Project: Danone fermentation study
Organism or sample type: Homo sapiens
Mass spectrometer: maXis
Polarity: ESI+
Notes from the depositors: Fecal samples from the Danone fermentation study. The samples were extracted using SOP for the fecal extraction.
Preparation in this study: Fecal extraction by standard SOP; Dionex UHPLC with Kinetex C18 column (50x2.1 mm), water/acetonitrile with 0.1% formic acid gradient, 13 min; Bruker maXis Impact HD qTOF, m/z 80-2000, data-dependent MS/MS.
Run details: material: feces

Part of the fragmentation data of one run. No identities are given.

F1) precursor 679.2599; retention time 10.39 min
365.1359:100 337.1045:53 366.1405:29 677.4077:19 338.1098:9 663.4471:6 677.4726:5 607.3967:4 439.2005:4 676.4371:4 495.2622:3 367.1381:3 675.9485:3 551.3252:3 664.4644:3 632.4055:3 664.4240:2 631.4066:2 226.9545:2

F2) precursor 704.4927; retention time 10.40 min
365.1350:100 87.0442:31 704.4836:26 200.1200:20 366.1378:12 229.1440:9 81.0301:8 117.0904:7 313.2025:7 258.1653:7 702.4929:7 388.2468:7 701.4860:6 337.1006:6 139.0756:6 247.8299:6 367.1479:6 702.1648:6 343.2048:6 206.1389:5 355.0689:5 653.8865:5 244.1958:5 495.2643:5 365.0889:5

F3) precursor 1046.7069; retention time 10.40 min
1046.7064:100 1044.7318:29 87.0436:16 1044.2290:14 203.1252:9 1023.6887:9 1024.6947:7 291.2245:6 1025.2083:6 148.9854:5 803.8766:5 855.9470:5 533.3430:4 960.1614:4 1007.2254:4 445.0357:4 831.7470:4 1025.6991:4 634.0251:4 407.2114:4 1005.0976:4 95.0758:4 722.4966:4 1026.7374:4 1041.4917:4 82.9461:3 275.1430:3 728.5043:3

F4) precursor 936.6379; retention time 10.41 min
936.6387:100 934.1577:24 934.6692:20 913.6353:13 932.6404:12 915.6085:9 922.9684:8 932.1463:8 337.0985:7 803.2504:7 365.1375:6 903.6340:6 273.1081:6 855.6232:6 303.9963:6 387.2555:5 834.5832:5 914.6403:5 934.3094:5 776.5135:5 914.1531:5 497.3581:5 624.4139:5 804.8928:5 578.8658:5 933.1815:5 74.8982:5 340.9749:5

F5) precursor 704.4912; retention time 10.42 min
365.1383:100 87.0437:27 704.4853:14 366.1407:10 175.1326:7 316.2021:7 291.2139:7 117.0943:7 702.1650:7 229.1488:6 702.4912:6 313.1978:6 701.4811:6 203.1243:5 337.0994:5 690.4828:5 257.1686:5 681.7626:5 700.9749:4 365.2204:4

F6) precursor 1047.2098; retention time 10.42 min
1047.2133:100 1044.7349:31 87.0447:13 1023.6987:12 1044.2340:12 1024.2112:10 1045.2256:9 1044.2856:5 145.0834:4 1045.5469:3 515.3292:3 562.7421:3 985.1837:3 1025.1967:3 1043.6251:3 1044.1276:3 99.0787:2 861.5623:2 881.0359:2 201.1009:2 1005.6797:2 1018.5580:2 411.3015:2 856.8500:2 1025.2615:2 1045.6610:2 591.3703:2 976.2265:2

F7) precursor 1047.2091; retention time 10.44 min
1047.2096:100 1045.2279:22 1044.2318:21 1044.7264:21 87.0428:10 1024.2021:9 1023.6796:6 313.1971:5 203.1240:3 977.9774:3 803.5665:3 88.0442:3 316.7192:3 200.1226:3 994.6760:3 824.5297:3 1025.1992:2 788.2186:2 835.5880:2 1042.5895:2 258.1608:2 300.2004:2 399.2424:2 748.5007:2 1024.6807:2 226.1137:2 361.2129:2 458.2832:2

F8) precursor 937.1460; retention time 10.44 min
937.1418:100 914.1401:19 935.1780:17 934.6605:15 157.1223:11 803.2116:10 913.6352:9 914.6396:8 818.5659:8 934.1581:7 186.1350:6 337.1231:5 853.5972:5 929.2488:5 923.6520:5 359.7773:5 560.5217:5 623.4386:5 887.1165:5 933.6258:5 817.5482:5 728.4866:4 769.4299:4 802.9070:4 880.2899:4 629.5339:4 803.8979:4 933.2802:4

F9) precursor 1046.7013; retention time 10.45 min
1046.7013:100 1044.2301:29 1044.7236:16 87.0424:9 175.1279:7 995.1989:6 1023.6927:6 1045.1056:6 1044.0912:6 372.2456:5 1024.6979:5 1024.1130:5 881.5829:4 200.1257:4 203.1298:4 1042.7455:4 360.2053:4 273.1919:3 677.4427:3 1043.7415:3 233.1765:3 706.8141:3 995.6967:3 1024.2235:3 450.2480:3 921.2475:3 367.1503:3 736.2356:3

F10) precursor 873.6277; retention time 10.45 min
559.5147:100 560.5214:34 337.1065:9 870.1036:5 242.2831:4 871.6237:4 849.5799:3 99.0813:3 562.5320:3 871.5881:3 870.5958:3 847.4301:3 559.2073:3 871.1121:2 559.1563:2 197.1231:2 207.1174:2 561.5141:2 821.5713:2

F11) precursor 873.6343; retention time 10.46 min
559.5156:100 560.5156:31 561.5247:8 870.5990:8 87.0456:7 803.2299:6 337.1041:5 175.1341:4 871.5823:4 785.5145:3 871.6330:3 229.1505:3 871.1028:3 365.1373:3 843.7090:3 870.0673:3 804.3354:3 431.2722:3 870.1229:3 332.1863:3 545.3621:3 833.2122:2 870.2476:2 157.1062:2 247.1598:2 559.3987:2 675.4696:2 785.0216:2

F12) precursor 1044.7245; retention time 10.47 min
1044.7321:100 87.0440:69 1024.6941:48 1023.7081:36 1024.1936:33 203.1256:24 1042.7314:22 803.2250:18 81.0314:17 996.6633:16 802.5478:14 1025.2255:14 313.1267:14 1042.2633:13 997.6666:13 899.9499:12 591.3556:12 960.1636:12 489.3020:11 894.4115:11 493.3329:11 766.4841:11 780.4496:11 804.2244:11 942.6472:11 369.2164:11 823.5262:11 934.7554:11

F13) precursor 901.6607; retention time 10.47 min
559.5151:100 899.9581:77 899.6213:57 560.5230:36 898.3207:15 898.6428:12 559.4654:10 561.5201:10 900.1182:8 899.1273:8 899.2728:8 897.9889:7 803.2191:7 365.1292:6 897.6052:6 117.0884:6 337.1069:6 898.9431:6 899.1922:5 554.8914:5 565.2478:5 900.0708:5 496.8285:5 878.6137:5 892.6322:5 898.7274:5 584.4029:5 873.6350:5

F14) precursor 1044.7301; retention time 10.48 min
1044.7365:100 1024.1969:72 1023.7097:63 117.0913:53 87.0430:48 87.0319:42 995.1735:35 1024.7000:34 157.1029:34 1000.6832:32 487.3357:31 1042.7490:29 1025.7047:27 533.3212:27 560.3557:27 1025.2213:22 910.6036:21 139.0725:20 203.0725:20 273.1891:20 146.9995:20 204.1367:20 673.8193:20 1040.6497:19 203.1311:18 445.2433:18 649.3932:18 337.1075:17

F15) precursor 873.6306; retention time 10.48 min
559.5167:100 560.5201:42 561.5225:10 850.0638:8 871.6442:8 871.1072:6 870.1031:6 803.2162:6 870.5861:6 849.5601:5 852.5790:5 337.1058:5 821.8736:5 871.5478:4 87.0418:4 379.2554:4 612.9257:4 821.5530:4 205.7623:4 467.3120:4 846.9001:4 248.1730:4 822.2136:4 95.0835:4 100.0863:4 561.4767:4 706.9957:4 786.7253:4

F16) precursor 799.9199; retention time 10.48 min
583.3961:100 525.3580:100 175.1330:93 795.5432:89 438.2868:78 496.3324:78 467.3116:78 737.5027:68 554.3642:67 389.2500:61 117.0892:57 679.4604:57 796.5486:55 99.0808:54 525.8582:51 447.2969:50 496.8329:50 467.8143:49 505.3354:46 738.5070:43 583.8986:42 438.7932:40 325.2161:39 267.1736:39 409.7681:37 380.2467:37 437.2826:37 410.2694:34

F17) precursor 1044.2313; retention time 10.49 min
1044.2272:100 87.0443:89 1024.2139:43 1025.2025:25 1024.7227:21 1042.2383:20 81.0304:19 1023.6954:18 261.1660:16 1041.7372:16 559.5099:13 533.3293:13 525.3708:13 803.2238:12 233.1781:12 911.6177:12 592.3940:11 203.1199:11 951.1411:11 184.8842:11 337.1086:11 359.2112:11 82.0298:10 298.6724:10 1039.6919:10 255.1611:10 296.8698:10 765.4821:10

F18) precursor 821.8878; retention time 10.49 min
821.8854:100 803.2198:67 802.8901:61 820.2495:44 803.5703:42 803.8908:29 819.8878:25 87.0453:17 818.1019:16 337.1074:15 820.1998:12 203.1284:12 369.8868:12 806.1980:11 701.4506:10 818.5669:10 175.1322:10 804.1862:9 786.5187:9 306.2104:9 607.1744:9 90.9793:8 811.0989:8 819.2339:8 409.2605:8 316.2155:8 669.3696:8 687.7783:8

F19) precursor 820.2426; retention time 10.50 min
802.8851:100 803.2108:81 820.2361:45 818.2403:38 818.5535:34 816.5663:34 786.5549:25 545.3608:24 806.8823:19 505.3357:18 447.2863:17 326.9812:15 350.2341:15 524.8521:15 533.3277:15 725.1300:15 817.0667:15 817.6172:15 481.3263:15 287.6964:14 730.8329:14 473.2569:14 686.4413:14

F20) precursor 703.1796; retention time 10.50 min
365.1348:100 87.0415:38 699.9724:24 699.4827:24 366.1364:21 81.0325:16 200.1224:16 233.1777:15 117.0911:15 175.1310:14 229.1404:12 700.4951:11 545.3632:10 186.1158:10 215.1472:9 197.1132:8 255.1551:8 510.3350:8 679.4574:8

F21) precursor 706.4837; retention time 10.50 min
706.4850:100 365.1370:68 704.4833:21 704.1546:18 704.8276:14 87.0449:14 366.1414:12 703.8103:11 81.0305:7 186.1247:6 175.1298:5 244.1638:4 267.1766:4 258.1621:3 247.8325:3 233.1752:3 704.9726:3 367.1456:3 305.8619:3 337.0962:3 287.1883:3 704.0797:3 699.1646:3 215.1421:3 371.2361:3 331.2194:2

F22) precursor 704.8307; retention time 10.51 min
365.1352:100 87.0440:16 366.1343:11 117.0893:10 704.8288:8 99.0786:7 175.1329:7 702.4977:5 203.1279:5 101.0924:5 267.1806:5 186.1250:4 316.2188:4 325.2188:4 679.4656:4 161.8833:4 337.1117:4 115.0760:4 302.7056:4 389.2560:4 166.0957:4 559.5267:4 315.2098:3

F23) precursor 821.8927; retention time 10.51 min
821.8950:100 803.2241:77 803.5482:65 820.2327:63 802.8889:57 819.8860:27 803.8965:23 819.8038:21 818.5596:17 818.2259:15 806.2112:14 804.5599:13 686.4418:13 365.1294:12 87.0425:12 81.0300:11 814.9098:10 819.0057:10 751.9014:9 359.1997:9 696.0755:9 344.2269:9 559.5106:9 743.4916:9 816.8611:9 819.3044:8 763.4869:8 779.7794:8

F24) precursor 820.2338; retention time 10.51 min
803.2207:100 802.8809:70 820.2411:49 818.5788:37 816.0493:35 87.0433:32 816.5861:30 803.5314:17 226.9411:15 315.1961:15 685.4316:15 798.6814:15 246.9617:15 818.6733:15 365.1324:14 399.9098:14 553.3747:14 802.4988:14 817.4980:14 793.5461:14 337.1057:13 804.5626:13 99.0861:12 816.5060:12 617.5488:12 797.6141:12 804.1415:12 156.0964:12

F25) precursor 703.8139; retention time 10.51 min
365.1362:100 87.0444:40 703.8224:26 175.1337:21 305.8715:20 366.1340:17 244.1721:17 203.1334:12 699.9783:12 701.4902:11 81.0309:11 117.0922:11 200.1178:11 233.1706:10 669.4378:10 371.2403:10 701.4154:10 325.2171:9 596.3879:9 295.8513:9 383.2651:9 702.1666:8 186.1171:8 364.8885:8

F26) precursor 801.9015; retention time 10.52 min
801.9052:100 467.3127:67 795.5494:63 389.2527:62 117.0921:58 505.3366:54 737.5034:53 679.4675:51 554.3709:51 447.2933:47 99.0801:47 621.4236:46 438.7895:46 383.2625:43 496.3272:43 438.2881:42 157.1204:38 525.3577:37 800.2744:36 325.2195:34 583.3897:34 525.8548:32 496.8362:30 371.2409:28 157.1058:27 81.0304:27 563.3749:27 429.2756:26

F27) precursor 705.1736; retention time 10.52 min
365.1381:100 87.0442:16 200.1229:12 258.1680:11 203.1244:11 366.1378:10 702.4973:9 117.0894:9 186.1236:8 81.0292:8 371.2503:8 215.1443:7 337.1038:6 621.7122:6 702.9860:6 316.2001:5 115.0750:5 705.1812:5 175.1324:5 234.1845:4

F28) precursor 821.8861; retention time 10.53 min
821.8889:100 819.9059:55 803.5614:39 803.2284:37 820.2396:27 802.8854:25 818.5840:21 803.9078:20 87.0438:15 818.2423:11 261.1717:10 577.3765:9 257.1714:9 806.1298:8 430.2574:8 803.4747:8 233.1726:6 447.2885:6 81.0315:6 818.0857:6 322.8866:6 686.4473:6 485.3112:6 589.2527:6 765.4870:6 319.2249:6 322.2194:6 685.3911:6

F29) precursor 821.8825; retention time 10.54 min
821.8859:100 803.2222:51 820.2390:48 803.5568:42 819.9056:38 802.8903:33 818.5710:18 804.2260:16 803.9026:13 819.5795:12 475.2835:10 200.1248:9 820.0800:8 81.0284:8 818.9134:8 686.4490:8 87.0431:7 819.2602:7 203.1251:7 806.5529:7 818.2440:7 819.0324:7 806.2054:7 136.0889:6 329.2224:6 510.8235:6 518.3495:6 705.4529:6

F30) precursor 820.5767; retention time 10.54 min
802.8922:100 803.2200:91 818.5824:69 87.0433:68 803.5556:52 817.2869:34 803.8438:31 803.8971:29 554.3798:26 200.1237:26 445.2375:25 803.1672:24 763.4384:23 680.9904:21 564.4161:21 582.3992:20 816.5343:20 818.6890:20 818.9930:20 422.9869:19 449.1877:19 818.4520:19 755.0932:19 778.5001:18 816.6093:18

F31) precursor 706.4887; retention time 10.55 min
706.4847:100 365.1364:65 704.4861:12 704.1518:11 366.1420:11 704.8254:8 703.8156:7 87.0443:6 186.1224:4 215.1437:4 99.0797:4 704.9667:4 117.0898:4 363.9174:3 337.1057:3 203.1278:3 229.1449:3 267.1782:3 302.2093:3 226.9483:3 273.1873:3 244.1662:2 233.1770:2 287.1780:2 228.8210:2 81.0319:2 475.2926:2 563.3882:2

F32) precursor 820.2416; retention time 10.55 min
802.8912:100 818.5834:95 820.2411:63 816.0667:58 803.2289:47 817.2142:39 816.5883:37 803.8875:36 287.1844:30 554.3865:30 337.1046:29 345.2290:29 583.9017:26 803.5656:26 752.9038:25 460.3229:25 779.0173:24 815.5469:23 341.2075:22 787.5463:20 175.1371:20 389.2740:20 441.2930:20 762.5218:19 371.2345:19 475.2947:19 365.1273:18 686.4709:18

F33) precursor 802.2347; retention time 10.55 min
737.5093:100 117.0936:90 496.3321:85 795.5473:83 438.2891:79 679.4615:68 621.4257:65 796.5580:63 389.2495:54 467.8117:54 525.3514:53 447.2948:51 799.6028:49 87.0459:48 563.3757:48 583.3901:46 175.1322:44 505.3326:44 525.8502:43 554.3707:43 800.5432:42 800.2603:42 99.0804:41 305.8711:38 215.1449:37 409.2672:37 738.5054:35

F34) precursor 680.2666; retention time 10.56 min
365.1354:100 337.1060:55 677.4070:19 366.1382:18 678.4088:10 367.1415:8 338.1133:7 87.0411:4 551.3315:4 663.4612:3 664.4702:2 607.3887:2 677.4924:2

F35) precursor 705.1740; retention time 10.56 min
365.1384:100 705.1711:17 366.1416:15 117.0901:13 267.1709:8 305.8710:6 215.1452:6 81.0297:6 87.0445:6 261.1728:5 702.4855:5 702.8491:4 233.1746:4 273.1723:4 703.1832:4 337.1102:4 228.8161:4 669.4360:4 99.0784:4 703.5058:3

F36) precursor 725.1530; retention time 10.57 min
685.4351:100 725.1473:34 686.4389:30 706.1561:15 687.4347:11 706.4957:9 722.5026:8 229.1400:7 723.1627:7 720.9732:5 307.7006:5 313.2032:5 686.3598:5 99.0891:5 421.2695:5 662.0803:5 722.6160:5 723.4837:5 429.8024:5 721.4855:4 345.2235:4 703.7838:4 87.0435:4 439.3501:4 515.8591:4 559.5200:4 721.9918:4

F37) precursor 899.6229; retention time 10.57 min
899.6325:100 559.5267:16 897.9723:15 587.5620:12 699.9753:11 621.4289:11 583.3998:10 641.9423:9 878.5986:9 897.2704:8 337.1028:8 897.6267:8 554.8826:7 815.7645:7 867.2913:7 563.3817:7 860.9528:7 554.3719:6 87.0431:6 896.7820:6 242.2845:6 389.2572:6 896.6248:6 896.8937:6 376.9820:6 748.8734:6 365.1312:6 129.0495:5

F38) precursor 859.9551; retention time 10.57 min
803.5626:100 859.9498:90 803.2234:64 803.8903:63 802.8938:52 117.0940:37 467.3035:35 505.3414:33 795.5428:30 612.9160:26 325.2188:25 101.0977:24 496.8329:24 563.3762:24 81.0317:23 409.2638:21 554.8664:21 612.4175:20 621.4222:20 737.5040:20 525.3529:19 87.0456:19 447.2898:19 448.3037:19 524.3551:19 858.3229:18 554.3681:18 856.8615:18

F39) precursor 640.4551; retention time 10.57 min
335.3420:100 101.0707:62 308.2967:34 87.0456:30 336.3438:24 81.0311:22 337.0770:20 283.2613:20 325.1955:18 365.1451:18 235.1609:18 638.5965:18 295.1908:18 258.1661:15 197.1139:14 624.9904:14 637.9361:14 338.0570:13 608.6398:13 575.0090:13 637.1205:13 638.3477:13 177.0972:12 611.8931:12 637.5975:12 620.7013:11 173.0819:11 637.3245:11

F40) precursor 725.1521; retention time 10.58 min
685.4368:100 725.1513:70 686.4363:55 706.4837:17 723.1672:16 722.4904:15 687.4463:11 487.3193:9 233.1746:8 723.4869:8 688.4479:8 706.1459:7 663.4826:6 108.0873:6 234.1804:6 200.1141:6 721.5727:6 287.7008:5 380.2460:5 704.9596:5 447.3044:5 721.6292:5 417.2507:5 664.4614:5 704.4650:5 721.4963:5 356.7060:5 689.4367:5

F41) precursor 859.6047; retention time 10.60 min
803.2191:100 802.8866:93 803.5512:77 612.4150:29 583.3870:26 87.0451:26 351.2238:25 117.0908:24 670.4582:24 467.3061:20 561.3728:19 795.5399:19 803.8838:18 496.3353:17 670.9752:17 738.5125:17 854.5925:16 422.2881:15 857.6278:15 796.5458:15 856.5886:15 817.5624:14 555.3655:14 409.7705:13 175.1387:13 858.0775:13 176.1372:13 525.8610:13

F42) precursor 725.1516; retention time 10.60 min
685.4366:100 725.1424:57 686.4326:35 687.4410:14 723.5078:11 200.1151:9 706.1500:8 87.0441:8 706.4599:8 184.8873:7 692.3077:7 254.0419:6 672.2349:6 429.2798:6 704.4858:6 723.1608:6 337.0970:6 607.4199:6 706.0980:6 551.4031:6 261.1714:5 354.2050:5 439.2117:5 564.7217:5 722.8549:5 723.5811:5

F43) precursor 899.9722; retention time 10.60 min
897.9778:100 898.3083:81 559.5195:69 897.0066:63 802.8874:62 895.6118:62 337.1018:58 554.8644:54 157.1194:51 879.1083:51 583.3979:40 448.2950:38 896.6713:38 896.2896:35 525.3557:34 625.2648:34 861.2529:34 895.9272:34 866.0730:33 467.3010:32 430.3169:31 621.4350:31 365.1320:30 857.0420:30 878.8726:30 822.5498:29 853.5986:29

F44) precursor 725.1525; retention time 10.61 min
725.1558:100 685.4418:83 686.4348:42 723.1625:31 723.4874:29 721.4993:12 87.0452:12 706.1313:11 706.8117:9 687.4081:9 365.1424:9 663.4478:9 707.1448:9 215.1591:9 722.9902:9 423.2634:8 200.1173:8 722.5387:8 723.6080:8 722.5037:7 687.4591:7 721.8367:7 488.3219:7 565.7354:7 88.0525:7 337.1064:7 224.0160:6 106.0118:6

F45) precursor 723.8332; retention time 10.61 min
685.4404:100 686.4402:38 723.8395:21 721.4939:13 337.1019:12 87.0437:12 721.4714:11 255.1577:9 720.8261:9 720.4737:9 267.1737:9 709.4774:9 721.8340:8 519.2745:8 590.0918:8 670.9223:8 721.5579:7 423.2680:7 710.8390:7 157.1256:7 364.2514:7 391.2710:7 389.2212:6 429.3789:6 312.1824:6

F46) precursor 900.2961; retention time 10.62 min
900.2950:100 898.3029:32 898.6331:32 897.9769:31 897.6402:11 803.9060:10 896.2841:10 898.7039:10 496.3331:9 802.8907:9 101.0959:8 99.0803:8 365.1305:8 670.4464:8 883.0190:8 803.5686:7 641.4449:7 87.0436:6 117.0886:6 157.1204:6 524.3420:6 815.5750:6 90.9796:6 728.4846:6 195.1532:6 897.3316:6 560.5190:6 583.4261:6

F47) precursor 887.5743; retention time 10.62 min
887.5756:100 591.2605:64 592.2656:29 609.2668:28 608.2631:20 861.2673:19 559.2350:17 503.2457:17 531.2396:14 610.2790:14 549.2536:13 869.5650:11 550.2542:10 560.2369:10 803.5454:9 475.2087:9 861.5923:9 477.2277:8 870.5632:8 862.2753:7 593.2745:7 485.2394:7 802.8817:7 860.9352:7 561.2377:6 522.2640:6 590.2665:6 504.2427:6

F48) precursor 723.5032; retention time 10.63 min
685.4354:100 686.4342:52 87.0440:50 200.1224:27 723.5072:20 721.5164:15 706.1671:13 649.4107:13 720.5460:12 680.9869:12 214.1418:11 175.1315:10 265.0367:10 721.8366:10 229.1465:10 337.1115:10 384.1579:10 509.6853:9 203.1300:8 88.0482:8 492.0019:8 647.4160:8 685.3053:8 705.4713:8

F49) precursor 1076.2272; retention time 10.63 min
1076.2264:100 1073.2469:20 1073.7474:19 1074.2717:13 1074.2404:9 1072.3180:8 989.1612:8 880.5385:7 1047.7277:7 355.2529:7 803.5565:6 868.1101:6 200.0835:6 117.0901:5 272.1720:5 87.0408:5 471.2206:5 1053.2338:5 861.6182:5 1052.7090:5 654.4388:4 983.4075:4 1055.8818:4 319.2137:4 157.1212:4 530.9832:4 1019.2290:4 1074.5875:4

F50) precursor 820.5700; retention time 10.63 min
803.2291:100 820.5811:93 802.8926:77 818.5768:59 818.9191:41 803.5688:33 685.4458:24 87.0429:24 452.2932:23 814.9148:23 816.5557:22 765.5081:20 203.1269:19 365.1446:19 533.3320:19 652.9388:19 818.0389:19 338.0839:19 757.5093:19 654.9357:17 727.4317:17 778.3210:16

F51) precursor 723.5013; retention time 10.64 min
685.4431:100 723.4985:70 686.4462:37 87.0431:31 721.5042:30 229.1459:21 203.1273:14 258.1664:13 145.0867:12 685.3499:12 261.1716:11 721.8293:11 81.0314:10 721.6649:10 410.1620:10 365.1349:9 313.2026:9 486.3079:8 308.6966:8 157.1301:8
